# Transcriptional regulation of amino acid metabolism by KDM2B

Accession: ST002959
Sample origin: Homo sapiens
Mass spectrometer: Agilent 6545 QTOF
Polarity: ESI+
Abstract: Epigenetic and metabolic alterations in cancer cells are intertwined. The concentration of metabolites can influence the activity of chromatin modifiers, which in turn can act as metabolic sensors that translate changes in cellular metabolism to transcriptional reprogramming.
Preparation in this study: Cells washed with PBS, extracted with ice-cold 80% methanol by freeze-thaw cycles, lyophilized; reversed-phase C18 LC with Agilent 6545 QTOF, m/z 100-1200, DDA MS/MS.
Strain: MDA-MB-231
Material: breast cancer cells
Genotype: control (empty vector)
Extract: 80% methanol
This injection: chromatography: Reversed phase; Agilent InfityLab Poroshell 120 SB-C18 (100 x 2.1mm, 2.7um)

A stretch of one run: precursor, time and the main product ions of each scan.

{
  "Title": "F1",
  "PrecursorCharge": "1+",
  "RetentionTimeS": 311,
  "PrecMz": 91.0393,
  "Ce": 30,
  "moz": [72.082, 59.031, 65.039, 73.046, 70.066],
  "int": [100, 12, 9, 6, 5]
}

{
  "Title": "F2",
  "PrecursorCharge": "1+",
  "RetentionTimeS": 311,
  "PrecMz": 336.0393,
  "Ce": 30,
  "moz": [130.065, 258.008, 247.086, 264.019, 55.935, 237.010, 200.005, 218.997, 131.074, 217.989, 169.137, 117.008],
  "int": [100, 10, 9, 9, 8, 8, 7, 6, 6, 4, 4, 4]
}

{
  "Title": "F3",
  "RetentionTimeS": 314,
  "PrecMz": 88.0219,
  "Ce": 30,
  "moz": [70.066, 72.999, 69.071, 56.050, 68.050],
  "int": [100, 9, 7, 3, 2]
}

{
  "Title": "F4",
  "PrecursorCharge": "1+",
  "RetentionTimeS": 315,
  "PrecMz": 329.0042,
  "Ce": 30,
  "moz": [98.984, 174.993, 130.065, 176.988],
  "int": [100, 9, 4, 3]
}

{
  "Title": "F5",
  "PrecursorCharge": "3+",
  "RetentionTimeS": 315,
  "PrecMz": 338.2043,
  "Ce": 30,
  "moz": [338.208, 175.118, 86.097, 387.197, 428.757, 419.748, 112.087, 474.234, 409.263, 213.650, 477.285, 383.752, 332.529, 494.354, 318.523, 287.220, 194.105, 160.043],
  "int": [100, 78, 51, 38, 32, 29, 24, 22, 22, 15, 13, 12, 12, 11, 11, 11, 10, 10]
}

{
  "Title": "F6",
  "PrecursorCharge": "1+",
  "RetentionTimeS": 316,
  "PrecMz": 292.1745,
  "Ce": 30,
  "moz": [149.023, 154.170, 266.308, 77.033],
  "int": [100, 94, 89, 66]
}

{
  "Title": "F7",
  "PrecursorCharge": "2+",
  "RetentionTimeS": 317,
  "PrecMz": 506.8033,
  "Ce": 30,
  "moz": [497.802, 175.118, 498.298, 136.062, 485.794, 476.789, 498.792, 489.780, 506.805, 489.287, 477.285, 838.478, 419.748, 821.470, 486.291, 70.776, 88.076, 428.756],
  "int": [100, 89, 86, 49, 34, 28, 26, 25, 24, 23, 20, 16, 16, 14, 12, 12, 11, 11]
}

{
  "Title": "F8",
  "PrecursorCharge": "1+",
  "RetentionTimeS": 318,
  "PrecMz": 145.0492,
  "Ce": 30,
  "moz": [116.972, 86.097, 89.058, 101.964, 66.899, 51.013],
  "int": [100, 85, 75, 67, 63, 62]
}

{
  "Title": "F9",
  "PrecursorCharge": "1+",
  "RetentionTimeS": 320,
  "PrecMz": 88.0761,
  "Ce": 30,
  "moz": [88.076, 70.066, 72.999, 69.071, 68.050, 56.050, 72.045],
  "int": [100, 25, 2, 1, 1, 1, 1]
}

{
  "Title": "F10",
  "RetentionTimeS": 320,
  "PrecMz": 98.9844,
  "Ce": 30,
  "moz": [98.985, 71.050, 70.066, 55.055, 83.014, 57.034, 81.071, 72.100, 58.029, 63.909],
  "int": [100, 2, 2, 1, 1, 1, 1, 1, 1, 1]
}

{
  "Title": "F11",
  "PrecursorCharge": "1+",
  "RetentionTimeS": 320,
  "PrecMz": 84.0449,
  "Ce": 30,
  "moz": [84.045, 56.050, 55.055, 71.953, 56.966],
  "int": [100, 20, 2, 1, 1]
}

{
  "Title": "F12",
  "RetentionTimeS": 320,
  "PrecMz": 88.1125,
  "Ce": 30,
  "moz": [70.066, 72.999, 56.050, 72.045, 69.071],
  "int": [100, 8, 3, 3, 2]
}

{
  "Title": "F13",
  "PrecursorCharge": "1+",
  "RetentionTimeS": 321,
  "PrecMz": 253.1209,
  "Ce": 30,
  "moz": [144.065, 208.063, 98.984, 166.053, 190.053, 98.061, 56.050, 145.070, 197.117, 89.060, 103.039, 57.071, 71.015, 95.086],
  "int": [100, 23, 13, 12, 8, 7, 4, 4, 4, 4, 3, 3, 2, 2]
}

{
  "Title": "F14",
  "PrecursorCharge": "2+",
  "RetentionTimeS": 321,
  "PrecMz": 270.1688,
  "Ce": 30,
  "moz": [70.066, 385.255, 127.087, 241.659, 83.086, 155.082, 272.174, 136.062, 69.071, 253.168, 288.201, 386.260, 97.102, 116.071, 57.071, 103.039, 160.043, 254.168],
  "int": [100, 82, 58, 26, 22, 18, 16, 15, 15, 15, 14, 14, 12, 12, 11, 11, 9, 9]
}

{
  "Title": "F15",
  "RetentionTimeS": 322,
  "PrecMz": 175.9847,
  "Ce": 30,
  "moz": [88.022, 130.033, 117.980, 114.957, 115.964, 116.972, 132.967, 161.009, 161.971, 131.036, 143.959, 89.026, 86.006, 133.975, 84.960, 74.938],
  "int": [100, 85, 17, 17, 10, 8, 7, 5, 5, 4, 4, 3, 3, 2, 2, 2]
}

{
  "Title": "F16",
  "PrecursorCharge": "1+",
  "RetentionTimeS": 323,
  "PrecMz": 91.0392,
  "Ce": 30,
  "moz": [72.082, 91.040, 59.031, 70.066, 77.041, 73.085, 65.039, 52.917],
  "int": [100, 39, 10, 8, 6, 5, 5, 4]
}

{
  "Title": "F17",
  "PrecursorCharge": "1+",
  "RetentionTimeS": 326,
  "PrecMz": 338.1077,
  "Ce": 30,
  "moz": [203.054, 61.012, 202.059, 127.057, 75.027, 136.062, 103.021, 175.058, 338.107, 204.056, 155.051, 238.076, 126.060],
  "int": [100, 43, 15, 14, 10, 9, 8, 7, 5, 5, 5, 3, 3]
}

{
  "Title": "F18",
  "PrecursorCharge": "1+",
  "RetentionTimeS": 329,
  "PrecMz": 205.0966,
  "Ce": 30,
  "moz": [188.070, 128.951, 146.060, 177.956, 191.973, 146.962, 163.978, 159.945, 127.957, 149.961, 169.085, 138.054, 189.075, 149.023, 116.053, 171.064, 159.093, 89.941],
  "int": [100, 49, 37, 19, 16, 13, 10, 9, 9, 8, 8, 7, 7, 7, 6, 6, 6, 5]
}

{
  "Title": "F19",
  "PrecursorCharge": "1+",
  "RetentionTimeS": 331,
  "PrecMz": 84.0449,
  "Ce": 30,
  "moz": [84.045, 56.050, 55.055, 71.952, 56.966, 53.003],
  "int": [100, 21, 2, 1, 1, 1]
}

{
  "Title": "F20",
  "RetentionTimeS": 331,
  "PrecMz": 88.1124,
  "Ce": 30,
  "moz": [70.066, 72.999, 56.050, 72.045, 69.071, 68.050, 71.069],
  "int": [100, 8, 4, 4, 3, 2, 2]
}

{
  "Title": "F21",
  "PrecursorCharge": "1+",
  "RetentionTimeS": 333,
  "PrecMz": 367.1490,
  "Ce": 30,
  "moz": [192.102, 321.143, 146.096, 340.819, 250.109, 322.150, 303.134, 193.106, 147.101, 278.901, 367.149, 72.882, 188.073],
  "int": [100, 58, 46, 9, 7, 7, 5, 5, 4, 3, 3, 2, 2]
}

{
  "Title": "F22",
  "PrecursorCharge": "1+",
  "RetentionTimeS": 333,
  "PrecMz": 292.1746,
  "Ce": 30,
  "moz": [148.043, 149.023, 234.882, 247.112, 245.022, 202.934],
  "int": [100, 38, 33, 23, 21, 19]
}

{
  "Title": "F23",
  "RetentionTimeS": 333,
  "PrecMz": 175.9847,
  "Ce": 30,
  "moz": [88.022, 130.033, 114.957, 117.980, 115.964, 116.972, 132.967, 161.009, 131.036, 161.969, 89.026, 143.959, 86.007, 74.939, 84.960, 133.975, 94.066],
  "int": [100, 86, 20, 17, 10, 10, 7, 6, 6, 5, 3, 3, 3, 3, 3, 2, 2]
}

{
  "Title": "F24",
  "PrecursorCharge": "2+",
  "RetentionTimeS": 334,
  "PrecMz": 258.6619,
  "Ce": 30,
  "moz": [120.081, 369.253, 258.662, 235.659, 351.237, 306.215, 166.087, 240.170, 250.150, 334.215, 370.249, 153.613, 227.147, 84.081, 241.154, 121.085, 236.161, 176.123],
  "int": [100, 35, 30, 29, 18, 16, 15, 13, 12, 11, 7, 7, 6, 6, 5, 5, 4, 4]
}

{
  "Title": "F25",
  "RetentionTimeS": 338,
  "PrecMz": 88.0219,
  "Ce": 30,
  "moz": [70.066, 72.999, 69.071, 56.050, 68.050],
  "int": [100, 9, 6, 4, 2]
}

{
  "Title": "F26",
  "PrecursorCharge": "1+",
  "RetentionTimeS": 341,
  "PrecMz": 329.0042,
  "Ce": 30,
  "moz": [98.984, 174.993, 176.990, 72.075],
  "int": [100, 9, 3, 2]
}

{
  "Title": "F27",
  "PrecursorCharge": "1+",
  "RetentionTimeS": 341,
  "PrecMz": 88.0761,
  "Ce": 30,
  "moz": [88.076, 70.066, 72.999, 69.071, 56.050],
  "int": [100, 25, 3, 2, 1]
}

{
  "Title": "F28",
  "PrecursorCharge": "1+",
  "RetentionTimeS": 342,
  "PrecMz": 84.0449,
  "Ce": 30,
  "moz": [84.045, 56.050, 55.055, 71.952],
  "int": [100, 21, 3, 1]
}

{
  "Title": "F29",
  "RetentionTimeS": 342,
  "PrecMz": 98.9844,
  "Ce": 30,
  "moz": [98.985, 71.050, 55.055, 70.066, 83.086, 84.920, 65.966, 69.034],
  "int": [100, 2, 1, 1, 1, 1, 1, 1]
}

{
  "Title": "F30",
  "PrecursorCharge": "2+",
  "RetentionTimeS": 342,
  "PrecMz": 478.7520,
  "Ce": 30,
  "moz": [72.082, 607.336, 104.053, 470.272, 353.705, 339.705, 706.390, 304.168, 608.328, 678.404, 201.087, 340.205, 71.086, 290.170, 149.023, 756.407, 102.055, 251.106],
  "int": [100, 85, 63, 26, 25, 24, 24, 22, 18, 17, 16, 15, 14, 13, 11, 11, 10, 10]
}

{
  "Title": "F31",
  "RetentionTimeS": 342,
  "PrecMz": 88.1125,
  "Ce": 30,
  "moz": [70.066, 72.999, 56.050, 72.045, 69.071, 71.069],
  "int": [100, 10, 3, 3, 3, 2]
}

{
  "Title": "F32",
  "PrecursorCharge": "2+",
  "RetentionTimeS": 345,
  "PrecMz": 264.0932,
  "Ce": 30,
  "moz": [192.102, 146.096, 84.045, 179.049, 131.050, 103.055, 86.097, 169.087, 209.574, 130.049, 233.060, 162.022, 232.577, 76.040, 232.074, 181.064, 107.049, 120.081],
  "int": [100, 66, 52, 40, 40, 39, 33, 33, 31, 27, 27, 24, 23, 19, 17, 16, 14, 13]
}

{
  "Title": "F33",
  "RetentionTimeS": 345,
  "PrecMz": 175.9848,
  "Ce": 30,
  "moz": [88.022, 130.033, 114.957, 117.980, 115.964, 116.972, 132.967, 131.036, 161.969, 161.008, 84.960, 143.959, 89.026, 74.938, 98.960],
  "int": [100, 85, 20, 16, 11, 8, 7, 7, 5, 5, 5, 4, 3, 2, 2]
}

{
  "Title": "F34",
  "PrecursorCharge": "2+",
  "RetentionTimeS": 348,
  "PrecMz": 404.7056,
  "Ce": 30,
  "moz": [72.082, 117.103, 692.302, 319.198, 450.237, 218.151, 581.274, 97.029, 211.108, 104.053, 71.086, 130.086, 228.135, 147.113, 129.102, 346.168, 149.023, 709.338],
  "int": [100, 16, 12, 11, 10, 10, 9, 6, 6, 6, 6, 6, 6, 6, 6, 5, 5, 5]
}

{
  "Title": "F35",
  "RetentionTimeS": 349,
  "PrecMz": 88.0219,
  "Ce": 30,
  "moz": [70.066, 72.999, 69.071, 56.050, 68.050],
  "int": [100, 8, 6, 5, 2]
}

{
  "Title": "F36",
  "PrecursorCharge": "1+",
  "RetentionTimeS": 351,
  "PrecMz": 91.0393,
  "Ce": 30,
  "moz": [72.082, 59.031, 77.041, 73.046, 70.066, 65.039],
  "int": [100, 12, 9, 9, 6, 5]
}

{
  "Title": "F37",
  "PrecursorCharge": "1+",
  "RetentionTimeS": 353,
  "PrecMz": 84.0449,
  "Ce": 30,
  "moz": [84.045, 56.050, 55.055],
  "int": [100, 22, 2]
}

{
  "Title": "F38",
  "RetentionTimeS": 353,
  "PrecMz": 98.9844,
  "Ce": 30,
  "moz": [98.985, 71.050, 55.055, 83.086, 81.071, 70.066, 82.030, 56.050, 72.045],
  "int": [100, 2, 2, 1, 1, 1, 1, 1, 1]
}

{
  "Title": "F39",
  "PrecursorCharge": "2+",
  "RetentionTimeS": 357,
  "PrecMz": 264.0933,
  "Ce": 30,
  "moz": [192.102, 146.096, 179.049, 84.045, 169.087, 162.022, 209.577, 76.022, 233.060, 232.578, 130.050, 103.039, 131.050, 70.245, 120.081, 145.086, 127.076, 183.100],
  "int": [100, 68, 45, 44, 42, 30, 29, 27, 25, 22, 21, 21, 18, 18, 14, 14, 13, 12]
}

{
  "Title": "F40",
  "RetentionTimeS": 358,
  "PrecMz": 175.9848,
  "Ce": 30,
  "moz": [88.022, 130.033, 114.957, 117.980, 115.964, 116.972, 132.967, 161.009, 131.036, 161.971, 84.961, 89.025, 143.959, 133.975, 90.018, 74.938, 94.066],
  "int": [100, 82, 20, 15, 10, 8, 6, 5, 5, 4, 4, 3, 3, 2, 2, 2, 2]
}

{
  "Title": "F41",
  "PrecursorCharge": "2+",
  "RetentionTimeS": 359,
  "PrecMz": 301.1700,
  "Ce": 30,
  "moz": [70.066, 89.060, 133.086, 292.162, 389.221, 195.114, 116.071, 181.114, 132.590, 361.223, 72.577, 177.113, 283.263, 393.110, 181.619, 97.102, 565.022, 74.138],
  "int": [100, 34, 26, 15, 10, 10, 8, 7, 6, 5, 5, 4, 4, 4, 4, 4, 4, 3]
}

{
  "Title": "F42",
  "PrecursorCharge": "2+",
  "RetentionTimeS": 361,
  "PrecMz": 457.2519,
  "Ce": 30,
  "moz": [86.097, 315.164, 201.123, 183.112, 129.102, 72.082, 572.304, 443.259, 298.141, 226.118, 70.066, 70.568, 316.169, 229.118, 102.055, 240.134, 211.108, 685.379],
  "int": [100, 72, 49, 39, 18, 17, 16, 14, 13, 12, 11, 10, 10, 7, 7, 7, 6, 6]
}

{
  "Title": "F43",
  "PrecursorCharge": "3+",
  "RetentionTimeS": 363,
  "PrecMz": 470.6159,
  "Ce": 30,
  "moz": [129.102, 157.134, 182.082, 136.076, 185.128, 269.112, 187.144, 648.870, 173.129, 1269.031, 268.164, 165.055, 257.009, 107.042, 149.037, 226.157, 293.413, 133.541],
  "int": [100, 48, 46, 34, 25, 24, 22, 20, 18, 14, 14, 14, 13, 12, 12, 11, 11, 11]
}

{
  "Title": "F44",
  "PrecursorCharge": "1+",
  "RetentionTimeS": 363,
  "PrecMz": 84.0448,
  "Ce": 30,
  "moz": [84.045, 56.050, 55.055, 71.952],
  "int": [100, 20, 1, 1]
}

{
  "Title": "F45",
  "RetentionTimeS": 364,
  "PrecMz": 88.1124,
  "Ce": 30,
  "moz": [70.066, 72.999, 72.045, 56.050, 68.050, 69.071],
  "int": [100, 8, 4, 3, 2, 2]
}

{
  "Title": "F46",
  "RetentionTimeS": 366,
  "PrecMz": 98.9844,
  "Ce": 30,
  "moz": [98.985, 71.050, 70.066, 55.055, 69.035, 81.071, 56.931],
  "int": [100, 2, 2, 1, 1, 1, 1]
}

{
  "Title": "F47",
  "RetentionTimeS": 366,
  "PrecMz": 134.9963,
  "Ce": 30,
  "moz": [84.960, 107.049, 91.055, 79.055, 95.050, 90.018, 71.944, 51.064, 92.949, 82.097],
  "int": [100, 38, 16, 16, 10, 10, 9, 6, 6, 6]
}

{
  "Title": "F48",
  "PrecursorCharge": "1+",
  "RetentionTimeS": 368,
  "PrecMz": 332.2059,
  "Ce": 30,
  "moz": [156.065, 174.076, 98.985, 184.060, 265.195, 95.017, 127.076, 190.776],
  "int": [100, 50, 41, 13, 9, 8, 8, 7]
}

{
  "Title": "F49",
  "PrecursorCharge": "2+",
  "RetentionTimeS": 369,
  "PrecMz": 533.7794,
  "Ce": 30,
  "moz": [136.076, 84.081, 182.081, 87.056, 165.054, 74.061, 216.099, 542.329, 613.368, 443.260, 129.102, 315.164, 514.330, 262.069, 279.096, 753.436, 141.066, 585.363],
  "int": [100, 44, 31, 28, 25, 23, 20, 18, 16, 15, 15, 14, 11, 9, 8, 8, 8, 8]
}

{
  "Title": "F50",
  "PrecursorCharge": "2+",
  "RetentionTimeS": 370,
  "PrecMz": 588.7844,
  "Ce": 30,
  "moz": [944.454, 916.480, 815.408, 102.055, 945.466, 917.456, 233.114, 134.045, 84.045, 686.384, 816.424, 707.817, 245.076, 139.276, 358.336, 896.296, 85.568, 83.173],
  "int": [100, 60, 54, 47, 36, 33, 32, 24, 23, 22, 20, 18, 16, 15, 15, 14, 14, 13]
}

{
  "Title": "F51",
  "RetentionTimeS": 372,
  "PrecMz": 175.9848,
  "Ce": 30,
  "moz": [88.022, 130.033, 114.957, 117.980, 115.964, 116.972, 132.967, 161.009, 161.971, 131.036, 143.959, 74.938, 84.960, 89.025, 86.007, 133.975, 95.017],
  "int": [100, 82, 23, 17, 13, 10, 8, 6, 6, 6, 5, 4, 4, 3, 3, 2, 2]
}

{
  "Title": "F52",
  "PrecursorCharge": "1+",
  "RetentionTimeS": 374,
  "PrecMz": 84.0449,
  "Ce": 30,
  "moz": [84.045, 56.050, 55.055, 71.952],
  "int": [100, 19, 8, 1]
}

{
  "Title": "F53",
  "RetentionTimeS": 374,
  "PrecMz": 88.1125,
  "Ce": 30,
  "moz": [70.066, 72.999, 72.045, 56.050, 69.071, 68.050],
  "int": [100, 9, 3, 3, 3, 3]
}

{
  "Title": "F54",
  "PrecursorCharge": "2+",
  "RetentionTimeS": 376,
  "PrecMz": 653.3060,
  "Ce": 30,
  "moz": [944.456, 263.089, 945.447, 686.370, 815.414, 1015.542, 148.061, 916.463, 102.055, 245.076, 1043.516, 1016.525, 185.056, 215.102, 217.081, 917.464, 130.049, 228.050],
  "int": [100, 60, 40, 39, 39, 35, 34, 33, 31, 31, 16, 14, 14, 14, 13, 12, 12, 11]
}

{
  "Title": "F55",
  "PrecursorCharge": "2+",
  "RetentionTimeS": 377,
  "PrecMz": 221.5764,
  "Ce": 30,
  "moz": [148.051, 295.093, 130.050, 84.045, 148.553, 313.103, 161.097, 102.055, 120.045, 178.124, 71.207, 296.096, 177.127, 176.056, 187.059, 179.973, 58.066, 161.961],
  "int": [100, 36, 31, 16, 10, 10, 9, 8, 7, 6, 5, 5, 5, 4, 3, 3, 3, 2]
}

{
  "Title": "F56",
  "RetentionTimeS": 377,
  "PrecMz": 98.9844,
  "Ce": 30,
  "moz": [98.985, 71.050, 70.066, 83.086, 81.071, 72.884, 82.030, 58.029, 57.034, 55.055],
  "int": [100, 2, 1, 1, 1, 1, 1, 1, 1, 1]
}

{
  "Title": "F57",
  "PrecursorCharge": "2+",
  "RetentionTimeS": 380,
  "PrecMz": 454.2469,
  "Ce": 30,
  "moz": [86.097, 136.076, 129.102, 249.158, 315.132, 204.134, 244.093, 631.343, 794.406, 84.081, 407.157, 317.216, 388.254, 478.197, 242.188, 461.169, 278.112, 69.071],
  "int": [100, 50, 27, 25, 22, 18, 17, 6, 6, 6, 5, 5, 5, 5, 5, 5, 5, 4]
}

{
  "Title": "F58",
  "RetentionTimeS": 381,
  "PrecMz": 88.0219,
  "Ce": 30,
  "moz": [70.066, 72.999, 69.071, 56.050, 68.050],
  "int": [100, 10, 6, 4, 2]
}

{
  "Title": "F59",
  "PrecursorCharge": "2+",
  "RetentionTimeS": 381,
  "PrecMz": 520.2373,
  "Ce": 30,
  "moz": [177.087, 86.097, 136.076, 129.102, 90.056, 201.123, 159.076, 84.081, 997.989, 750.308, 587.234, 418.332, 640.010, 462.166, 103.399, 255.143, 136.821, 361.653],
  "int": [100, 95, 32, 20, 16, 13, 13, 12, 11, 11, 10, 10, 10, 9, 9, 9, 8, 8]
}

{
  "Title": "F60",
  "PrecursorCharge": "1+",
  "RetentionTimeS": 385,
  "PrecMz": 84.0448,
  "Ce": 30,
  "moz": [84.045, 56.050, 55.055, 71.953, 67.055],
  "int": [100, 19, 3, 1, 1]
}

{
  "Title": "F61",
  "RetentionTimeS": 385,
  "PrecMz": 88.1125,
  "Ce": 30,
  "moz": [70.066, 72.999, 56.050, 72.045, 69.071, 68.050, 71.069],
  "int": [100, 9, 5, 4, 4, 3, 3]
}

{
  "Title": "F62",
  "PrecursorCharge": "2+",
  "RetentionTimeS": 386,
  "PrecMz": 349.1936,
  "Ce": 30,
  "moz": [70.066, 304.137, 286.124, 272.109, 389.222, 181.114, 303.139, 254.099, 136.062, 292.163, 242.120, 88.076, 195.114, 201.074, 137.066, 213.123, 285.131, 116.071],
  "int": [100, 83, 50, 42, 40, 32, 20, 16, 16, 14, 13, 13, 12, 12, 11, 10, 10, 8]
}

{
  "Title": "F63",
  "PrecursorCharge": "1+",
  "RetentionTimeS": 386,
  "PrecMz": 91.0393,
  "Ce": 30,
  "moz": [72.082, 59.031, 73.046, 70.066, 77.041],
  "int": [100, 16, 12, 8, 8]
}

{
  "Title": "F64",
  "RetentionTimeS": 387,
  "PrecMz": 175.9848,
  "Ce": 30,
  "moz": [88.022, 130.033, 114.957, 117.980, 115.964, 116.972, 132.967, 131.036, 161.009, 161.971, 84.960, 143.959, 74.938, 89.026, 86.006],
  "int": [100, 88, 21, 18, 11, 8, 8, 6, 5, 5, 4, 4, 3, 3, 3]
}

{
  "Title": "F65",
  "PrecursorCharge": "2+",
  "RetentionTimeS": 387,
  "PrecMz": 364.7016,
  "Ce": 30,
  "moz": [116.071, 70.066, 613.328, 541.350, 631.348, 284.170, 120.081, 316.174, 614.337, 240.654, 307.168, 152.057, 293.174, 470.311, 235.659, 351.238, 284.670, 364.699],
  "int": [100, 63, 48, 25, 23, 19, 15, 15, 15, 12, 12, 12, 11, 10, 10, 8, 7, 7]
}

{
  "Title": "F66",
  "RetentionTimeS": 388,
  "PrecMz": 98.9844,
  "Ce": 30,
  "moz": [98.985, 71.050, 83.086, 55.055, 70.066, 72.045, 82.030, 81.071, 69.034],
  "int": [100, 2, 1, 1, 1, 1, 1, 1, 1]
}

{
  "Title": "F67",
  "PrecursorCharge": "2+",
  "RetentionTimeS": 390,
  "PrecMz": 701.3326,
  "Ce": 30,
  "moz": [585.298, 133.060, 813.409, 1170.555, 985.472, 1142.548, 232.128, 1042.493, 698.379, 1171.558, 814.424, 1143.539, 986.477, 586.313, 186.087, 870.429, 215.102, 173.055],
  "int": [100, 79, 64, 64, 56, 46, 35, 35, 32, 31, 28, 23, 23, 20, 20, 18, 17, 15]
}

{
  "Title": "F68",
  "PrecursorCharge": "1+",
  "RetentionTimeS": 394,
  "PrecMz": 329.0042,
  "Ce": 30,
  "moz": [98.984, 174.993, 176.990],
  "int": [100, 11, 4]
}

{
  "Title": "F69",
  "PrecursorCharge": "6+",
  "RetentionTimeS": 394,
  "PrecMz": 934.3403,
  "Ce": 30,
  "moz": [1064.007, 477.235, 5010.894, 1060.199, 1060.789, 3034.940, 1063.579, 1199.440, 1262.453, 1034.547, 808.910, 2778.139, 527.131, 435.030],
  "int": [100, 84, 69, 68, 61, 60, 56, 55, 54, 53, 53, 51, 50, 45]
}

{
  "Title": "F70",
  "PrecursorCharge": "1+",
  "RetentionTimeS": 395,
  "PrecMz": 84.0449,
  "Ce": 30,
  "moz": [84.045, 56.050, 55.055, 56.966, 71.952],
  "int": [100, 21, 2, 1, 1]
}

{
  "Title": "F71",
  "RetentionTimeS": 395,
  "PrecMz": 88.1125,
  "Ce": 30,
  "moz": [70.066, 72.999, 72.045, 56.050, 69.071, 71.069],
  "int": [100, 10, 4, 3, 3, 2]
}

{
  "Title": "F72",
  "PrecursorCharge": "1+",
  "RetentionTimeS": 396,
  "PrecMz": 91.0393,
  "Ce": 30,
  "moz": [72.082, 59.031, 73.046, 70.066, 77.041, 65.039, 58.034],
  "int": [100, 25, 14, 11, 8, 5, 4]
}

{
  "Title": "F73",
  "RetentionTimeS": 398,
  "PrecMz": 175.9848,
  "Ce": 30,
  "moz": [88.022, 130.033, 114.957, 117.980, 115.964, 116.972, 132.967, 161.969, 161.009, 131.036, 84.961, 143.959, 101.060, 89.026, 74.938, 86.006, 98.961, 134.096],
  "int": [100, 85, 24, 20, 14, 11, 10, 7, 6, 6, 5, 4, 4, 4, 3, 3, 2, 2]
}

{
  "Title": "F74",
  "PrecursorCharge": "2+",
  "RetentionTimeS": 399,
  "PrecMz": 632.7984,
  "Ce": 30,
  "moz": [479.245, 886.413, 629.305, 263.102, 120.081, 166.087, 985.460, 479.747, 858.399, 280.129, 493.240, 957.463, 88.040, 429.709, 152.057, 221.092, 470.727, 246.077],
  "int": [100, 95, 67, 57, 55, 50, 48, 45, 41, 41, 38, 37, 35, 34, 33, 31, 31, 30]
}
